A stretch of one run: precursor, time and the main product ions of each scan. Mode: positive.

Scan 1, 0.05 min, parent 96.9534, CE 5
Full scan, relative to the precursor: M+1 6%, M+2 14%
BEGIN PEAKS
80.1362 ... 100
END PEAKS

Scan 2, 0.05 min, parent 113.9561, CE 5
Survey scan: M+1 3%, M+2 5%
BEGIN PEAKS
72.9302 ... 100
END PEAKS

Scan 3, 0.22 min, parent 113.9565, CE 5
BEGIN PEAKS
57.8908 ... 76,
73.3095 ... 100,
76.6484 ... 87,
113.9525 ... 87
END PEAKS

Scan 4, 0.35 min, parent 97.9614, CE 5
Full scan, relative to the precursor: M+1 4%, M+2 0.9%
BEGIN PEAKS
63.4026 ... 100,
77.2520 ... 70,
77.5337 ... 62
END PEAKS

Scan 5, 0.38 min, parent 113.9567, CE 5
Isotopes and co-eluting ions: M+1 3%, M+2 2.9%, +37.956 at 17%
BEGIN PEAKS
66.7622 ... 16,
72.9310 ... 60,
74.8419 ... 19,
113.9581 ... 100
END PEAKS

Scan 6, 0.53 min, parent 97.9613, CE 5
BEGIN PEAKS
78.8787 ... 56,
86.4614 ... 100,
93.8529 ... 59
END PEAKS

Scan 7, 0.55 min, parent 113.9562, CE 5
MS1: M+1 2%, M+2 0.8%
BEGIN PEAKS
55.9272 ... 33,
65.3995 ... 23,
84.9682 ... 29,
88.6293 ... 100,
104.3693 ... 60
END PEAKS

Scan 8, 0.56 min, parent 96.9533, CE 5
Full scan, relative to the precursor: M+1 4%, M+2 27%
BEGIN PEAKS
51.5758 ... 88,
53.3358 ... 100,
92.9580 ... 79
END PEAKS

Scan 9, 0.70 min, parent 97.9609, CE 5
BEGIN PEAKS
54.8956 ... 100
END PEAKS

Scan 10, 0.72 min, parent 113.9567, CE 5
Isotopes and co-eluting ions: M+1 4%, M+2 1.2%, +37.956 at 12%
BEGIN PEAKS
69.8528 ... 100,
72.9300 ... 83,
73.9295 ... 61
END PEAKS

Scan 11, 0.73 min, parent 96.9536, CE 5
BEGIN PEAKS
86.4594 ... 100
END PEAKS

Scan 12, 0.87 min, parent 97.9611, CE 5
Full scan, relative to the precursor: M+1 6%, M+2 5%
BEGIN PEAKS
67.5719 ... 54,
78.2967 ... 100,
92.8303 ... 78
END PEAKS

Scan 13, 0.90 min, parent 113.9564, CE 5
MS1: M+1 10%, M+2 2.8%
BEGIN PEAKS
72.9296 ... 100,
113.9542 ... 51
END PEAKS

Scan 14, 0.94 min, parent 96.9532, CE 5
BEGIN PEAKS
80.0352 ... 84,
88.8607 ... 100
END PEAKS

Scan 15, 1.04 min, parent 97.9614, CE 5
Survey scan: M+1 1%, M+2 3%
BEGIN PEAKS
57.7346 ... 100,
67.7238 ... 37,
76.4633 ... 27,
84.2965 ... 36,
90.5487 ... 18
END PEAKS

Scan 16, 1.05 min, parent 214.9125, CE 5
BEGIN PEAKS
111.0086 ... 44,
111.8611 ... 100,
112.8941 ... 59,
139.1708 ... 94,
159.0574 ... 56,
214.9130 ... 84
END PEAKS

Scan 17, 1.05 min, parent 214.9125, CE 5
BEGIN PEAKS
50.0626 ... 36,
111.9363 ... 100,
140.9100 ... 28,
142.0960 ... 70,
170.1073 ... 28
END PEAKS

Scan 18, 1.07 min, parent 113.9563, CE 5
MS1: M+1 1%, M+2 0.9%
BEGIN PEAKS
113.9560 ... 100
END PEAKS

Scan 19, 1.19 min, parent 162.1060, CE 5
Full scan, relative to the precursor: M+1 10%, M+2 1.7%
BEGIN PEAKS
54.9614 ... 22,
162.1059 ... 100
END PEAKS

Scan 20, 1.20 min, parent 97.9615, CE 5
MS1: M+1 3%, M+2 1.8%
BEGIN PEAKS
54.7500 ... 56,
71.5540 ... 100
END PEAKS

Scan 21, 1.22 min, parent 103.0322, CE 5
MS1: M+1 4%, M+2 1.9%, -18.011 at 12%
BEGIN PEAKS
69.6599 ... 64,
84.1942 ... 100
END PEAKS

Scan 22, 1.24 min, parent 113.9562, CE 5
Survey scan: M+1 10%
BEGIN PEAKS
58.8275 ... 26,
72.9303 ... 100,
96.5224 ... 65,
96.9950 ... 28,
113.9551 ... 42
END PEAKS

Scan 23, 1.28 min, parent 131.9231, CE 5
BEGIN PEAKS
76.9797 ... 52,
90.8938 ... 55,
108.8829 ... 19,
131.9216 ... 100
END PEAKS

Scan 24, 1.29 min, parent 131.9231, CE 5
BEGIN PEAKS
57.4115 ... 32,
90.8964 ... 100,
114.0158 ... 36,
131.9231 ... 86
END PEAKS

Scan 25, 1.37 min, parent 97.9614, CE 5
BEGIN PEAKS
67.9224 ... 100
END PEAKS

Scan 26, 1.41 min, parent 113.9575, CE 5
BEGIN PEAKS
72.7325 ... 51,
75.2690 ... 54,
113.9557 ... 100,
113.9607 ... 59
END PEAKS

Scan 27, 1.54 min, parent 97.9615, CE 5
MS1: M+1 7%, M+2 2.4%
BEGIN PEAKS
55.1782 ... 100,
62.6388 ... 68,
91.2363 ... 54
END PEAKS

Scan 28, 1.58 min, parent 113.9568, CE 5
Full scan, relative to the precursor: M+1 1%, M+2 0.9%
BEGIN PEAKS
72.9269 ... 100,
72.9316 ... 70,
113.9595 ... 84
END PEAKS

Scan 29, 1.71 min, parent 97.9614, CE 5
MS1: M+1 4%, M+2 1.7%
BEGIN PEAKS
59.7971 ... 100
END PEAKS

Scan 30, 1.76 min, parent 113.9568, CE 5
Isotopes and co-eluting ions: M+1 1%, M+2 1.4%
BEGIN PEAKS
72.9300 ... 83,
97.9619 ... 100,
113.9545 ... 65
END PEAKS

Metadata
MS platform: Waters SYNAPT G2-S
